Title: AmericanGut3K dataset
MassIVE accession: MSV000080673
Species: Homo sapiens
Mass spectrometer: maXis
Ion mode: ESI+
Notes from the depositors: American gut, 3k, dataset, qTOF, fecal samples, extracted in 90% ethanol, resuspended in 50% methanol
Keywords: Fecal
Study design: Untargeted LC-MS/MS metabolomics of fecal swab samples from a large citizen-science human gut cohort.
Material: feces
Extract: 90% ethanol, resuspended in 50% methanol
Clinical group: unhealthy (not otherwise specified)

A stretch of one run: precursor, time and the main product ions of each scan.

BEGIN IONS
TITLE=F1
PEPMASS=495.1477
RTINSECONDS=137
142.9375 6
181.0372 4
198.0875 6
215.1401 4
217.0748 6
246.1205 4
250.9872 4
317.1184 6
375.2008 20
379.1109 4
395.7773 4
405.1638 4
493.1844 7
495.1466 100
END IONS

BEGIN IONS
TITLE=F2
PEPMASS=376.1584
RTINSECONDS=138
252.0377 2
300.1602 1
301.1195 2
307.1792 1
315.0188 2
318.1510 13
319.1518 3
331.1403 1
333.0260 2
336.9891 1
374.1187 1
374.1713 2
374.1961 2
376.1580 100
END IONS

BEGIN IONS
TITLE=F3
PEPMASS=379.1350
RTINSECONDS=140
319.1356 19
320.1394 4
377.1417 100
379.1360 14
END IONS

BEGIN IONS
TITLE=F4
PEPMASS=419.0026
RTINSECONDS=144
87.0436 13
165.0132 11
219.0159 16
220.9697 10
221.0175 24
223.0184 9
237.0271 13
238.9839 27
261.1471 8
278.9937 8
308.9964 11
326.9795 11
328.9815 13
419.0066 100
END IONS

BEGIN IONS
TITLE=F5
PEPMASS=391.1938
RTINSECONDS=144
197.0575 2
207.0508 3
217.0494 2
221.0714 3
226.0643 3
305.1500 4
319.1350 9
331.1413 4
335.1046 4
345.1138 3
360.1136 3
372.1993 3
389.1674 4
391.1933 100
END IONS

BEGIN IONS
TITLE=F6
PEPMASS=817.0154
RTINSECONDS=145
221.0204 5
223.0154 3
238.9866 5
240.9810 5
416.9930 6
417.9908 5
418.4886 3
419.0032 84
419.4977 3
420.0073 14
421.0004 100
422.0060 9
422.9984 26
424.0015 3
END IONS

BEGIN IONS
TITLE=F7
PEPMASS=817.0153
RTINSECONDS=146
221.0178 9
223.0152 2
238.9847 7
240.9841 3
415.9932 4
416.9954 8
417.9964 3
419.0033 100
420.0055 14
421.0007 74
422.0045 11
422.9988 19
424.9897 3
END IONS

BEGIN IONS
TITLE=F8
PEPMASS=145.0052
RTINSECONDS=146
76.0262 11
110.0285 8
117.0146 7
118.9876 7
122.0205 16
145.0055 100
END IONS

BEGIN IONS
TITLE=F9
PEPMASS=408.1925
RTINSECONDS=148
349.1833 53
350.1866 11
408.1926 100
END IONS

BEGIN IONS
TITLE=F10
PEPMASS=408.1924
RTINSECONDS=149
349.1837 45
350.1875 7
408.1926 100
END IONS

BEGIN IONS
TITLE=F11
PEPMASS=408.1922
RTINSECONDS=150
349.1836 61
350.1871 11
408.1923 100
END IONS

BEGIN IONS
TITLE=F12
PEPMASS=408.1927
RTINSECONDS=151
349.1836 54
350.1854 9
408.1923 100
END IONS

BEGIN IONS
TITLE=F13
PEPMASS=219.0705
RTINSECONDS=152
133.0338 3
135.0504 3
139.0524 6
146.0425 8
148.0565 6
151.0276 3
155.0467 10
161.0650 9
168.0551 28
181.0613 8
190.0681 41
195.0549 3
207.0552 4
219.0703 100
END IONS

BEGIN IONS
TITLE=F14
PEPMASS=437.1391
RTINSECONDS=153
177.0463 2
207.0500 2
221.0644 1
233.0665 1
247.0867 1
251.0819 1
265.0985 1
277.0963 1
345.1591 1
363.1568 3
379.1292 7
435.1632 1
435.2204 28
437.1399 100
END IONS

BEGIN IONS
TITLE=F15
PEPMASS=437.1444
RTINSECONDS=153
159.0331 2
221.0755 2
251.0803 2
305.1590 4
349.1779 4
350.1793 2
363.1593 5
365.1734 2
375.1623 3
379.1273 6
379.1869 2
435.1772 7
435.2198 52
437.1393 100
END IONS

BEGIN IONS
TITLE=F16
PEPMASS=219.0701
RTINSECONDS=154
125.0189 5
126.0434 11
143.0023 4
146.0414 18
148.0540 10
152.0589 5
155.0455 4
161.0654 25
168.0525 33
169.0558 4
176.0731 4
181.0592 10
190.0677 32
219.0688 100
END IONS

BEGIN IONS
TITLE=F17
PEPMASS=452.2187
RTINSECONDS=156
393.2097 63
394.2128 11
452.2188 100
END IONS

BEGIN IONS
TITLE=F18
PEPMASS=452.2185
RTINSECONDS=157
393.2100 60
394.2126 10
452.2188 100
END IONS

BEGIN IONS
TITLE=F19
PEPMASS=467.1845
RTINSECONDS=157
163.0279 3
189.0441 2
207.0539 5
233.0714 5
251.0805 5
277.0974 3
349.1830 4
407.1907 21
408.1913 2
409.1771 3
465.1951 85
467.1853 100
END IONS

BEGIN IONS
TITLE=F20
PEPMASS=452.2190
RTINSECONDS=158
393.2097 54
394.2122 10
452.2187 100
END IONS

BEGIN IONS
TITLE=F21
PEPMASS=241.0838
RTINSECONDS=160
139.0520 10
146.0407 18
148.0576 6
155.0450 11
159.0491 13
161.0637 17
168.0556 23
181.0602 9
183.0785 9
190.0680 21
203.0756 21
212.0807 19
218.0845 8
241.0836 100
END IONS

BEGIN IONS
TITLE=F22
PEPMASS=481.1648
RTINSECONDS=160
145.0162 2
207.0521 3
233.0685 3
247.0803 1
251.0814 3
295.1571 2
407.1943 1
419.1924 2
423.1594 3
423.2273 6
437.1670 1
467.2158 3
479.2479 11
481.1665 100
END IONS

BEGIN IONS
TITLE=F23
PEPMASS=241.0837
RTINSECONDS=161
126.0443 6
139.0504 8
151.0268 7
161.0652 20
168.0542 20
174.0761 7
177.0611 7
181.0608 10
183.0774 17
190.0675 21
203.0760 11
207.0546 6
212.0790 19
241.0842 100
END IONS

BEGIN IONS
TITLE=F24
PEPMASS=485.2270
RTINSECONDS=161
102.0543 4
180.1014 12
294.1474 4
295.1582 6
350.1968 4
363.2066 5
408.2090 4
423.2277 39
424.2299 9
439.2207 5
467.2184 14
482.2653 100
483.2679 40
485.2300 10
END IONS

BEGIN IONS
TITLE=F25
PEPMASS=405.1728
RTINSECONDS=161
119.0628 2
133.0855 2
147.1131 2
199.0977 2
250.0308 2
307.0203 2
319.1349 11
345.0109 2
347.1733 8
358.0815 2
373.1502 2
403.0916 2
403.1770 3
405.1732 100
END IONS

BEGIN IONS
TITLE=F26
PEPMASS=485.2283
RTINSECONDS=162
180.1016 5
295.1546 4
350.1955 2
423.2278 32
424.2318 8
467.2180 13
468.2218 4
482.2659 100
483.2681 38
485.2280 11
END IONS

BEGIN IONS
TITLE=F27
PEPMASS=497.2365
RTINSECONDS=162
437.2366 14
438.2396 3
495.2411 100
497.2419 6
END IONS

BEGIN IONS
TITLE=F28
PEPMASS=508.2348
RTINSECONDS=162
125.0036 3
177.0470 3
207.0565 4
251.0785 4
262.1260 3
317.1495 3
409.1765 4
426.1681 3
450.2381 5
451.2454 4
452.2317 4
455.1981 3
498.7043 4
508.2374 100
END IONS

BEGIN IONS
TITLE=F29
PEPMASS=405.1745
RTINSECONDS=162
108.0799 5
196.0943 8
207.1650 4
217.0886 4
253.1083 6
264.1007 4
277.1065 6
321.1699 4
341.1103 4
347.0253 6
347.1697 7
377.1137 4
403.1817 7
405.1715 100
END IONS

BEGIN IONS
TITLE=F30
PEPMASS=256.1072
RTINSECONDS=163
139.0520 8
146.0420 9
148.0578 5
159.0509 5
161.0648 14
174.0736 8
181.0604 6
183.0775 15
196.0859 5
205.0910 27
207.0553 6
227.1051 16
251.0816 11
256.1075 100
END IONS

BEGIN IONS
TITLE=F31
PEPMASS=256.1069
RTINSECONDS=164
126.0434 4
139.0523 4
155.0468 6
161.0648 21
168.0547 5
174.0720 10
181.0626 5
183.0797 17
196.0860 9
205.0899 14
218.1000 4
227.1062 12
251.0814 5
256.1070 100
END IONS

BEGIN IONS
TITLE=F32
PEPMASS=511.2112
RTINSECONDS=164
393.2101 6
451.2149 18
452.2179 4
509.2204 100
511.2161 12
END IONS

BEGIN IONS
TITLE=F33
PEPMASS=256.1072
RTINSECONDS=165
133.0364 5
139.0523 13
146.0410 9
159.0471 6
161.0633 19
168.0562 10
174.0708 16
183.0802 18
203.0770 7
205.0912 21
207.0600 9
218.0950 5
225.0890 5
256.1058 100
END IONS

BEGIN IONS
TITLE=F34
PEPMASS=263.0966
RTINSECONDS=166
139.0530 9
146.0430 15
161.0641 9
163.0281 7
168.0552 23
181.0629 26
183.0783 8
190.0690 9
203.0767 13
212.0821 13
225.0864 12
234.0937 12
240.0951 6
263.0976 100
END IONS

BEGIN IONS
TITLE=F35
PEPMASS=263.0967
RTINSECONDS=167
146.0429 25
161.0669 21
168.0546 21
177.0425 7
177.0570 8
181.0624 17
183.0804 16
190.0691 10
203.0768 14
212.0819 11
225.0889 13
234.0946 16
240.0924 11
263.0974 100
END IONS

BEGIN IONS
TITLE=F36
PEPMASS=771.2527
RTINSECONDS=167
103.0382 40
103.0746 7
147.0657 21
156.0114 11
191.0917 8
235.1170 8
285.0197 23
287.0204 7
367.1968 4
441.2309 20
487.2389 100
488.2460 30
489.2489 5
653.2646 4
END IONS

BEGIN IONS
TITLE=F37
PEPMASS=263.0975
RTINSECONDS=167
133.0168 16
139.0506 25
146.0427 32
155.0469 33
159.0475 16
168.0543 38
177.0603 16
181.0614 15
203.0782 22
212.0780 21
225.0891 31
234.0929 21
251.0771 16
263.0980 100
END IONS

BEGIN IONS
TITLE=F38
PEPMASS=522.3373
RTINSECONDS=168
87.0437 4
89.0592 42
133.0853 46
134.0889 4
177.1121 20
221.1369 6
265.1647 3
283.1749 3
459.2790 2
503.3060 100
504.3089 21
505.3114 6
520.3331 85
522.3394 4
END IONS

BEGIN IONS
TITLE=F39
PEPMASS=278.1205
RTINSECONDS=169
146.0419 12
161.0653 12
168.0546 15
174.0746 7
181.0635 7
183.0788 13
196.0893 6
205.0915 9
207.0558 9
227.1029 13
233.0694 6
249.1181 6
251.0801 6
278.1199 100
END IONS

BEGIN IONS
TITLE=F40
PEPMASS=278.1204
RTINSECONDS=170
155.0476 8
159.0501 6
161.0663 13
168.0551 11
174.0722 6
181.0635 8
183.0794 11
196.0867 9
205.0922 12
207.0538 6
225.0889 5
227.1027 17
251.0811 6
278.1204 100
END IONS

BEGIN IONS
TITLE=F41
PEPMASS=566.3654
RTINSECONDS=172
87.0423 4
89.0589 40
133.0853 48
134.0883 3
177.1121 15
221.1380 5
265.1631 3
309.1963 2
503.3020 2
547.3318 68
548.3357 16
549.3413 5
564.3582 100
566.3648 7
END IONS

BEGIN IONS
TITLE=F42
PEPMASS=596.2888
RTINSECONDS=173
128.0711 4
133.0835 4
133.0992 4
136.0776 4
140.0797 3
177.0967 4
181.0587 4
253.1283 4
361.1825 4
538.2789 26
593.1850 9
593.2476 6
593.4016 11
596.2880 100
END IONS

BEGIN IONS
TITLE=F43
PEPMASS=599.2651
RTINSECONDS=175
189.0473 1
207.0557 1
233.0687 3
251.0779 3
252.0877 1
277.0955 1
303.1084 1
481.2625 2
539.2659 5
540.2737 2
596.2874 1
597.2089 1
597.2739 34
599.2662 100
END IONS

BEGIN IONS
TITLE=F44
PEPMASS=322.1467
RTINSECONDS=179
89.0597 5
161.0676 5
168.0561 10
181.0629 13
196.0856 5
203.0807 5
207.0551 7
218.0986 5
225.0886 12
233.0736 5
249.1159 6
271.1325 7
277.0973 5
322.1474 100
END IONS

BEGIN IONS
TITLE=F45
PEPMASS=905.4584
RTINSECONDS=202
103.0366 4
125.0578 3
127.0748 2
141.0904 2
151.0754 2
193.1246 2
201.1242 3
789.4424 4
847.4545 10
848.4577 7
849.4472 2
901.5102 6
902.5032 7
905.4589 100
END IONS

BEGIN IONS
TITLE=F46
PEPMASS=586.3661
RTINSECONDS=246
80.0531 16
87.0407 15
88.0465 14
89.0584 62
124.0783 13
133.0867 100
146.0932 11
168.1082 11
175.1118 16
177.1126 59
199.1281 32
558.0194 15
583.8157 11
586.3741 15
END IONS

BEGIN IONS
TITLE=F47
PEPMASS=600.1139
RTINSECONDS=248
86.0941 14
89.0582 80
97.1331 13
102.0579 16
124.0808 20
133.0865 100
144.0782 15
155.0975 24
166.0926 20
177.1111 85
199.1255 24
221.1353 18
265.1770 13
397.2476 13
END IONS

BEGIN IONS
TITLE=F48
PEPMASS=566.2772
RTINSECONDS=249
133.0848 15
161.1301 25
177.1087 24
233.1473 18
273.2202 41
383.2938 35
408.2974 16
412.3241 20
426.3062 21
430.3333 100
472.3399 16
487.3378 14
490.3513 89
510.2860 15
END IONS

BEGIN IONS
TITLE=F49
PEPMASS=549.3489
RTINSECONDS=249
86.0622 11
133.0860 23
177.1174 16
213.1435 12
232.1383 13
243.1598 13
299.1710 49
300.1848 100
301.1943 12
424.2590 15
426.2708 14
547.3098 20
547.3554 16
549.3423 93
END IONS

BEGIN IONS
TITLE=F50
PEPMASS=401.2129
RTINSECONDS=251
93.0709 13
99.0458 13
119.0846 13
124.0741 11
138.0920 10
152.9897 10
215.0872 10
229.9563 11
271.2086 14
313.2235 11
335.9686 10
377.0052 18
399.2791 21
401.2134 100
END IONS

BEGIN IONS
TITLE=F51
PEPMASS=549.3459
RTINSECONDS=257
89.0590 12
147.1131 11
173.0943 9
225.1458 10
240.1608 9
241.1720 12
299.1795 57
300.1834 54
301.1838 23
424.2665 9
426.2741 11
490.1223 8
547.3624 13
549.3380 100
END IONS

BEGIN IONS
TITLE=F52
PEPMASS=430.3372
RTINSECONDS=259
101.0693 3
145.1031 3
162.1361 4
163.1032 3
170.1047 3
202.1604 4
220.1301 4
227.1370 4
239.1561 4
271.2051 6
351.1804 5
412.3239 100
413.3249 10
428.3135 4
END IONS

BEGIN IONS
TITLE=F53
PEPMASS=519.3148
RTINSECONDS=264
89.0578 8
133.0974 9
148.0634 6
177.1680 6
180.1023 8
187.0420 7
221.1473 8
331.2119 8
389.2373 6
430.2256 8
447.2953 38
448.3080 10
517.3113 8
519.3162 100
END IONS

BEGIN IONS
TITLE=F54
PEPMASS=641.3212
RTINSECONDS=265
87.0450 14
103.0401 16
133.0909 37
255.1033 14
301.1509 32
302.1535 17
303.1196 14
309.0147 14
329.1469 18
429.1748 33
435.1946 15
516.2335 100
517.2393 26
641.3203 33
END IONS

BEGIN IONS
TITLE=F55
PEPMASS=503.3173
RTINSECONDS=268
89.0575 14
133.0875 15
139.1183 14
177.1129 10
197.1034 12
235.1296 10
235.1815 10
261.1632 14
384.2961 10
399.2684 10
400.7912 10
435.1825 10
501.2662 20
503.3241 100
END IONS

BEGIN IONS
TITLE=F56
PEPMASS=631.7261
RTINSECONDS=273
87.0415 24
89.0609 76
117.0902 39
124.0786 21
133.0856 100
155.0986 28
168.1057 34
177.1117 67
183.1358 46
199.1232 42
243.1532 26
254.1462 24
274.9778 19
310.1914 24
END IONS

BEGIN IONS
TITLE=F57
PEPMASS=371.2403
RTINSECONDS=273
185.1008 7
189.9406 7
231.1666 12
235.1676 5
249.1163 5
273.1802 6
280.1803 6
305.0558 6
308.2109 6
330.9845 5
337.3795 6
339.6655 6
369.2115 6
371.2394 100
END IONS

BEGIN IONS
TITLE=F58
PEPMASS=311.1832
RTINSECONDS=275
95.0455 8
105.0738 10
109.1031 6
144.0930 10
147.0803 8
157.1013 7
209.1116 6
211.0741 9
250.0594 10
250.1364 6
294.2423 7
309.1259 11
309.2026 33
311.1797 100
END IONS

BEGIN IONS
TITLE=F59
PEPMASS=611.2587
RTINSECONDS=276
93.0741 9
155.0052 17
174.1001 9
175.0969 11
177.1036 10
183.1443 10
285.2420 100
286.2415 17
359.1397 13
443.2051 9
459.1617 9
471.2957 9
608.3822 11
611.2672 12
END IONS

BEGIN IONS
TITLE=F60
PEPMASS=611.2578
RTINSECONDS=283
95.0870 15
121.1020 8
133.0842 14
152.9795 8
166.0956 8
177.1108 12
189.7735 10
256.1674 9
269.9354 8
285.2448 100
286.2422 21
411.2490 8
593.2509 15
608.3663 8
END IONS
